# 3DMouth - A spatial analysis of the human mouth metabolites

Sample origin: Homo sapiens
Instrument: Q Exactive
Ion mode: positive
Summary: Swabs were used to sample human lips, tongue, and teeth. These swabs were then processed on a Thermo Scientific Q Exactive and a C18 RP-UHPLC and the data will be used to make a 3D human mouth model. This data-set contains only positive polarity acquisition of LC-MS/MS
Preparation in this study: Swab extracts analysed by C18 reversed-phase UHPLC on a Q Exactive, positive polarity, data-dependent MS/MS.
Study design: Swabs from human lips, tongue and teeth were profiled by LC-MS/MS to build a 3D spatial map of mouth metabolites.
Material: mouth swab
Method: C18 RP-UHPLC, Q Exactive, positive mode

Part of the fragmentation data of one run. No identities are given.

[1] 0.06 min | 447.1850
| Peak m/z | abundance |
| :-: | :-: |
| 83.050 | 8 |
| 99.045 | 4 |
| 103.040 | 14 |
| 103.865 | 3 |
| 111.046 | 25 |
| 120.986 | 4 |
| 125.024 | 4 |
| 127.077 | 5 |
| 129.056 | 14 |
| 155.070 | 100 |
| 169.052 | 17 |
| 173.081 | 31 |
| 213.078 | 5 |
| 215.095 | 16 |
| 217.111 | 20 |
| 231.088 | 11 |
| 275.116 | 5 |
| 343.828 | 4 |
| 398.357 | 5 |
| 403.164 | 6 |
| 447.187 | 32 |

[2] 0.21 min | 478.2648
| Peak m/z | abundance |
| :-: | :-: |
| 88.077 | 2 |
| 111.045 | 5 |
| 129.042 | 3 |
| 155.070 | 67 |
| 156.075 | 5 |
| 173.083 | 16 |
| 217.110 | 15 |
| 261.140 | 3 |
| 319.376 | 3 |
| 362.878 | 3 |
| 389.187 | 14 |
| 422.016 | 4 |
| 433.207 | 100 |
| 434.210 | 20 |
| 478.265 | 53 |

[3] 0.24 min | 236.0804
| Peak m/z | abundance |
| :-: | :-: |
| 83.050 | 5 |
| 87.045 | 2 |
| 90.978 | 5 |
| 101.061 | 5 |
| 111.044 | 9 |
| 129.055 | 2 |
| 155.070 | 33 |
| 156.075 | 2 |
| 163.028 | 13 |
| 169.933 | 15 |
| 173.083 | 8 |
| 174.087 | 2 |
| 177.057 | 2 |
| 181.040 | 3 |
| 181.064 | 4 |
| 183.912 | 21 |
| 185.931 | 5 |
| 193.097 | 9 |
| 201.922 | 22 |
| 203.939 | 20 |
| 213.923 | 100 |
| 214.086 | 12 |
| 214.926 | 7 |
| 217.110 | 5 |
| 219.933 | 11 |
| 229.077 | 2 |
| 231.933 | 15 |
| 236.081 | 37 |

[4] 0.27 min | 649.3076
| Peak m/z | abundance |
| :-: | :-: |
| 83.050 | 4 |
| 111.045 | 7 |
| 127.076 | 4 |
| 155.070 | 100 |
| 158.119 | 6 |
| 173.082 | 9 |
| 217.110 | 24 |
| 239.800 | 4 |
| 316.262 | 6 |
| 464.252 | 4 |

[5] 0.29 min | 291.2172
| Peak m/z | abundance |
| :-: | :-: |
| 84.081 | 1 |
| 114.092 | 55 |
| 115.095 | 37 |
| 116.097 | 3 |
| 158.117 | 82 |
| 159.121 | 100 |
| 160.123 | 16 |
| 161.125 | 1 |
| 291.217 | 18 |

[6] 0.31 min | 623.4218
| Peak m/z | abundance |
| :-: | :-: |
| 114.092 | 18 |
| 115.095 | 1 |
| 158.117 | 63 |
| 159.121 | 6 |
| 176.128 | 1 |
| 289.212 | 100 |
| 290.215 | 18 |
| 291.217 | 1 |

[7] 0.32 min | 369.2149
| Peak m/z | abundance |
| :-: | :-: |
| 100.076 | 1 |
| 107.026 | 2 |
| 114.092 | 13 |
| 132.102 | 3 |
| 158.118 | 31 |
| 159.121 | 3 |
| 176.128 | 82 |
| 177.132 | 7 |
| 194.094 | 10 |
| 195.098 | 1 |
| 196.091 | 3 |
| 202.144 | 26 |
| 203.147 | 3 |
| 238.120 | 100 |
| 239.124 | 14 |
| 240.117 | 28 |
| 289.212 | 28 |
| 290.215 | 5 |
| 333.238 | 1 |
| 369.215 | 17 |

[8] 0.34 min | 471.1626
| Peak m/z | abundance |
| :-: | :-: |
| 112.897 | 5 |
| 114.092 | 28 |
| 114.895 | 4 |
| 115.096 | 1 |
| 122.926 | 2 |
| 158.118 | 50 |
| 159.123 | 3 |
| 167.123 | 17 |
| 176.128 | 18 |
| 177.134 | 3 |
| 202.144 | 6 |
| 238.120 | 12 |
| 240.118 | 8 |
| 282.075 | 3 |
| 283.024 | 2 |
| 289.212 | 53 |
| 290.215 | 7 |
| 303.135 | 3 |
| 319.115 | 3 |
| 321.108 | 1 |
| 333.242 | 1 |
| 346.133 | 1 |
| 369.220 | 4 |
| 370.224 | 1 |
| 371.221 | 3 |
| 381.108 | 4 |
| 391.191 | 3 |
| 471.163 | 100 |

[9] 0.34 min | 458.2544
| Peak m/z | abundance |
| :-: | :-: |
| 100.076 | 1 |
| 112.896 | 3 |
| 114.092 | 54 |
| 115.095 | 3 |
| 126.022 | 5 |
| 132.102 | 7 |
| 158.117 | 100 |
| 159.121 | 10 |
| 176.128 | 64 |
| 177.132 | 5 |
| 202.144 | 50 |
| 203.147 | 7 |
| 267.168 | 2 |
| 283.132 | 4 |
| 284.067 | 2 |
| 289.212 | 74 |
| 290.215 | 15 |
| 291.218 | 2 |
| 303.132 | 1 |
| 319.109 | 2 |
| 327.158 | 59 |
| 328.161 | 10 |
| 329.155 | 3 |
| 335.082 | 2 |
| 379.109 | 2 |
| 458.253 | 74 |

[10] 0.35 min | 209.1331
| Peak m/z | abundance |
| :-: | :-: |
| 83.050 | 10 |
| 84.081 | 2 |
| 84.960 | 2 |
| 87.045 | 2 |
| 89.024 | 2 |
| 101.060 | 10 |
| 111.044 | 19 |
| 114.092 | 100 |
| 115.095 | 7 |
| 127.075 | 3 |
| 129.055 | 12 |
| 135.091 | 2 |
| 149.071 | 7 |
| 151.075 | 2 |
| 155.070 | 22 |
| 156.074 | 2 |
| 158.117 | 32 |
| 159.121 | 2 |
| 160.063 | 2 |
| 166.110 | 3 |
| 167.117 | 2 |
| 173.081 | 53 |
| 174.084 | 5 |
| 175.086 | 25 |
| 192.077 | 7 |
| 193.097 | 34 |
| 193.133 | 2 |
| 194.101 | 3 |

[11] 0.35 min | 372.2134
| Peak m/z | abundance |
| :-: | :-: |
| 109.023 | 2 |
| 114.092 | 48 |
| 115.095 | 5 |
| 129.091 | 2 |
| 132.102 | 3 |
| 158.118 | 33 |
| 159.121 | 9 |
| 176.128 | 69 |
| 177.132 | 21 |
| 178.133 | 4 |
| 196.091 | 13 |
| 197.094 | 3 |
| 202.144 | 19 |
| 203.147 | 8 |
| 204.149 | 2 |
| 216.054 | 4 |
| 234.065 | 2 |
| 238.120 | 2 |
| 239.124 | 2 |
| 240.117 | 100 |
| 241.121 | 38 |
| 242.122 | 5 |
| 289.212 | 19 |
| 290.215 | 12 |
| 291.217 | 3 |
| 329.138 | 38 |
| 330.141 | 5 |
| 372.215 | 10 |

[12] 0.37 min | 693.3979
| Peak m/z | abundance |
| :-: | :-: |
| 114.092 | 18 |
| 158.117 | 54 |
| 159.121 | 3 |
| 176.128 | 93 |
| 177.132 | 6 |
| 194.094 | 8 |
| 202.144 | 27 |
| 203.147 | 3 |
| 238.120 | 100 |
| 239.124 | 10 |
| 240.117 | 15 |
| 289.212 | 80 |
| 290.215 | 10 |
| 333.237 | 4 |
| 369.215 | 66 |
| 370.218 | 12 |
| 371.213 | 11 |

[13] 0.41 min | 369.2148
| Peak m/z | abundance |
| :-: | :-: |
| 100.076 | 1 |
| 107.026 | 2 |
| 114.092 | 13 |
| 132.102 | 3 |
| 153.107 | 1 |
| 158.118 | 29 |
| 159.121 | 3 |
| 176.128 | 84 |
| 177.132 | 6 |
| 194.094 | 10 |
| 195.098 | 1 |
| 196.091 | 3 |
| 202.144 | 26 |
| 203.147 | 3 |
| 238.120 | 100 |
| 239.124 | 12 |
| 240.117 | 28 |
| 289.212 | 30 |
| 290.215 | 4 |
| 333.238 | 1 |
| 369.215 | 18 |

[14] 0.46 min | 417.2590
| Peak m/z | abundance |
| :-: | :-: |
| 83.050 | 1 |
| 101.061 | 1 |
| 111.044 | 6 |
| 114.092 | 48 |
| 115.096 | 3 |
| 129.056 | 2 |
| 155.070 | 12 |
| 158.118 | 100 |
| 159.121 | 10 |
| 167.123 | 22 |
| 173.081 | 45 |
| 174.085 | 5 |
| 175.089 | 1 |
| 192.079 | 1 |
| 193.101 | 4 |
| 210.127 | 3 |
| 289.212 | 6 |
| 417.260 | 38 |

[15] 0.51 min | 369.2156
| Peak m/z | abundance |
| :-: | :-: |
| 100.077 | 2 |
| 114.092 | 20 |
| 125.017 | 1 |
| 132.104 | 3 |
| 153.109 | 2 |
| 158.118 | 37 |
| 159.123 | 3 |
| 176.128 | 81 |
| 177.132 | 7 |
| 194.094 | 9 |
| 196.094 | 3 |
| 202.144 | 25 |
| 203.150 | 3 |
| 238.087 | 3 |
| 238.120 | 100 |
| 239.128 | 12 |
| 240.117 | 25 |
| 289.212 | 30 |
| 290.216 | 4 |
| 369.216 | 19 |

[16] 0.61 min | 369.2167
| Peak m/z | abundance |
| :-: | :-: |
| 89.061 | 1 |
| 100.077 | 2 |
| 107.027 | 1 |
| 114.092 | 28 |
| 115.096 | 2 |
| 125.017 | 5 |
| 127.077 | 1 |
| 132.103 | 2 |
| 153.109 | 2 |
| 158.118 | 48 |
| 159.123 | 2 |
| 167.125 | 1 |
| 176.128 | 80 |
| 177.132 | 8 |
| 194.097 | 12 |
| 196.094 | 2 |
| 202.144 | 22 |
| 203.150 | 2 |
| 238.098 | 6 |
| 238.120 | 100 |
| 239.123 | 13 |
| 240.117 | 24 |
| 289.212 | 26 |
| 290.219 | 4 |
| 333.242 | 1 |
| 369.217 | 18 |

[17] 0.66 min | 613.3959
| Peak m/z | abundance |
| :-: | :-: |
| 114.092 | 28 |
| 158.118 | 80 |
| 159.123 | 5 |
| 209.024 | 1 |
| 289.212 | 100 |
| 290.215 | 14 |

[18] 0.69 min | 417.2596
| Peak m/z | abundance |
| :-: | :-: |
| 83.050 | 3 |
| 99.903 | 2 |
| 101.061 | 4 |
| 111.045 | 7 |
| 114.092 | 66 |
| 115.096 | 4 |
| 129.056 | 5 |
| 130.937 | 2 |
| 149.072 | 3 |
| 155.072 | 22 |
| 158.117 | 100 |
| 159.123 | 5 |
| 167.123 | 35 |
| 173.081 | 44 |
| 192.077 | 85 |
| 193.083 | 11 |
| 209.103 | 50 |
| 210.108 | 8 |
| 210.127 | 4 |
| 217.110 | 9 |
| 264.050 | 3 |
| 289.046 | 12 |
| 289.217 | 12 |
| 340.950 | 2 |

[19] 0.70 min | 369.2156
| Peak m/z | abundance |
| :-: | :-: |
| 100.077 | 1 |
| 107.027 | 1 |
| 114.091 | 24 |
| 125.016 | 2 |
| 132.103 | 3 |
| 149.073 | 1 |
| 153.109 | 4 |
| 158.118 | 38 |
| 159.122 | 2 |
| 176.128 | 83 |
| 177.131 | 8 |
| 192.079 | 1 |
| 193.098 | 3 |
| 194.097 | 8 |
| 196.092 | 2 |
| 197.031 | 5 |
| 202.143 | 26 |
| 203.149 | 3 |
| 238.098 | 5 |
| 238.120 | 100 |
| 239.124 | 13 |
| 240.117 | 29 |
| 249.061 | 2 |
| 275.042 | 1 |
| 289.212 | 31 |
| 290.218 | 3 |
| 293.053 | 2 |
| 369.217 | 22 |

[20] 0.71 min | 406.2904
| Peak m/z | abundance |
| :-: | :-: |
| 79.042 | 1 |
| 102.025 | 1 |
| 111.045 | 2 |
| 114.092 | 31 |
| 115.096 | 2 |
| 120.909 | 1 |
| 122.085 | 1 |
| 132.861 | 1 |
| 155.070 | 12 |
| 158.118 | 82 |
| 159.123 | 8 |
| 165.091 | 2 |
| 173.083 | 6 |
| 225.205 | 1 |
| 261.031 | 2 |
| 262.017 | 2 |
| 263.027 | 8 |
| 281.034 | 1 |
| 289.181 | 6 |
| 289.212 | 100 |
| 290.215 | 19 |
| 335.045 | 8 |
| 364.093 | 1 |
| 381.240 | 1 |
| 389.180 | 11 |
| 394.364 | 2 |

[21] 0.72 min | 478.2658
| Peak m/z | abundance |
| :-: | :-: |
| 92.017 | 2 |
| 102.883 | 2 |
| 114.093 | 9 |
| 123.092 | 22 |
| 143.996 | 2 |
| 147.058 | 2 |
| 155.072 | 9 |
| 158.120 | 21 |
| 176.128 | 100 |
| 185.015 | 9 |
| 186.017 | 2 |
| 202.144 | 23 |
| 203.023 | 50 |
| 204.026 | 16 |
| 221.033 | 28 |
| 222.040 | 10 |
| 235.110 | 4 |
| 271.155 | 16 |
| 277.787 | 2 |
| 289.216 | 8 |
| 331.071 | 25 |
| 332.073 | 44 |
| 333.079 | 13 |
| 334.072 | 3 |
| 396.781 | 2 |
| 433.214 | 9 |

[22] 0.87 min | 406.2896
| Peak m/z | abundance |
| :-: | :-: |
| 111.045 | 2 |
| 114.092 | 30 |
| 115.095 | 1 |
| 155.070 | 13 |
| 158.118 | 79 |
| 159.121 | 7 |
| 173.083 | 6 |
| 217.108 | 3 |
| 263.027 | 4 |
| 289.167 | 4 |
| 289.212 | 100 |
| 290.215 | 20 |
| 335.048 | 3 |
| 370.892 | 1 |
| 389.182 | 12 |
| 390.186 | 2 |

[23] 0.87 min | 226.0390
| Peak m/z | abundance |
| :-: | :-: |
| 114.091 | 6 |
| 116.968 | 2 |
| 141.024 | 8 |
| 149.073 | 2 |
| 157.019 | 2 |
| 159.033 | 20 |
| 165.005 | 2 |
| 167.004 | 2 |
| 177.044 | 6 |
| 181.000 | 2 |
| 183.016 | 15 |
| 185.012 | 32 |
| 186.018 | 2 |
| 192.077 | 3 |
| 193.100 | 1 |
| 203.023 | 100 |
| 204.026 | 8 |
| 221.033 | 45 |
| 222.036 | 3 |

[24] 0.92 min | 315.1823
| Peak m/z | abundance |
| :-: | :-: |
| 102.092 | 5 |
| 106.066 | 7 |
| 108.070 | 4 |
| 114.092 | 37 |
| 122.085 | 8 |
| 123.092 | 100 |
| 124.095 | 10 |
| 140.107 | 5 |
| 142.123 | 6 |
| 149.071 | 10 |
| 149.107 | 8 |
| 158.117 | 34 |
| 159.065 | 6 |
| 167.120 | 44 |
| 168.121 | 5 |
| 175.089 | 12 |
| 176.094 | 8 |
| 186.149 | 10 |
| 187.045 | 4 |
| 193.097 | 30 |
| 205.056 | 8 |
| 216.123 | 27 |
| 227.113 | 5 |
| 229.105 | 10 |
| 253.092 | 8 |
| 255.080 | 36 |
| 273.091 | 19 |
| 315.187 | 19 |

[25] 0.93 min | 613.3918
| Peak m/z | abundance |
| :-: | :-: |
| 114.092 | 23 |
| 158.118 | 79 |
| 159.121 | 7 |
| 289.212 | 100 |
| 290.215 | 11 |

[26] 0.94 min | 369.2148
| Peak m/z | abundance |
| :-: | :-: |
| 107.027 | 1 |
| 114.092 | 17 |
| 132.103 | 2 |
| 153.109 | 2 |
| 158.118 | 31 |
| 159.123 | 1 |
| 176.128 | 81 |
| 177.134 | 6 |
| 183.015 | 2 |
| 194.094 | 12 |
| 196.094 | 2 |
| 197.029 | 9 |
| 198.032 | 1 |
| 202.144 | 25 |
| 203.150 | 2 |
| 217.203 | 1 |
| 238.120 | 100 |
| 239.124 | 14 |
| 240.117 | 24 |
| 240.979 | 2 |
| 241.021 | 2 |
| 249.064 | 4 |
| 275.044 | 4 |
| 289.212 | 30 |
| 290.218 | 2 |
| 293.051 | 7 |
| 337.045 | 1 |
| 369.215 | 21 |

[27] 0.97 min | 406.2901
| Peak m/z | abundance |
| :-: | :-: |
| 114.092 | 32 |
| 115.096 | 1 |
| 129.092 | 1 |
| 155.070 | 8 |
| 158.117 | 83 |
| 159.121 | 8 |
| 173.083 | 3 |
| 217.109 | 1 |
| 289.181 | 5 |
| 289.212 | 100 |
| 290.215 | 21 |
| 389.181 | 6 |

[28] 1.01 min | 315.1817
| Peak m/z | abundance |
| :-: | :-: |
| 84.082 | 2 |
| 85.066 | 2 |
| 99.045 | 1 |
| 102.092 | 8 |
| 106.067 | 5 |
| 108.069 | 3 |
| 114.092 | 32 |
| 116.108 | 2 |
| 122.084 | 6 |
| 123.092 | 100 |
| 123.118 | 3 |
| 124.095 | 10 |
| 134.085 | 4 |
| 140.107 | 9 |
| 142.125 | 5 |
| 149.071 | 8 |
| 149.109 | 5 |
| 158.117 | 36 |
| 159.065 | 9 |
| 167.118 | 44 |
| 168.123 | 5 |
| 175.087 | 14 |
| 176.092 | 12 |
| 185.166 | 2 |
| 186.149 | 8 |
| 193.097 | 30 |
| 194.102 | 2 |
| 216.123 | 39 |

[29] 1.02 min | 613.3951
| Peak m/z | abundance |
| :-: | :-: |
| 76.027 | 2 |
| 114.093 | 27 |
| 158.117 | 77 |
| 159.122 | 4 |
| 271.044 | 2 |
| 289.212 | 100 |
| 290.219 | 15 |

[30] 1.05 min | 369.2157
| Peak m/z | abundance |
| :-: | :-: |
| 89.061 | 3 |
| 100.077 | 3 |
| 114.092 | 32 |
| 158.118 | 36 |
| 176.128 | 71 |
| 177.133 | 10 |
| 194.097 | 5 |
| 202.143 | 22 |
| 234.293 | 3 |
| 238.120 | 100 |
| 239.128 | 12 |
| 240.118 | 26 |
| 289.217 | 29 |
| 369.215 | 26 |
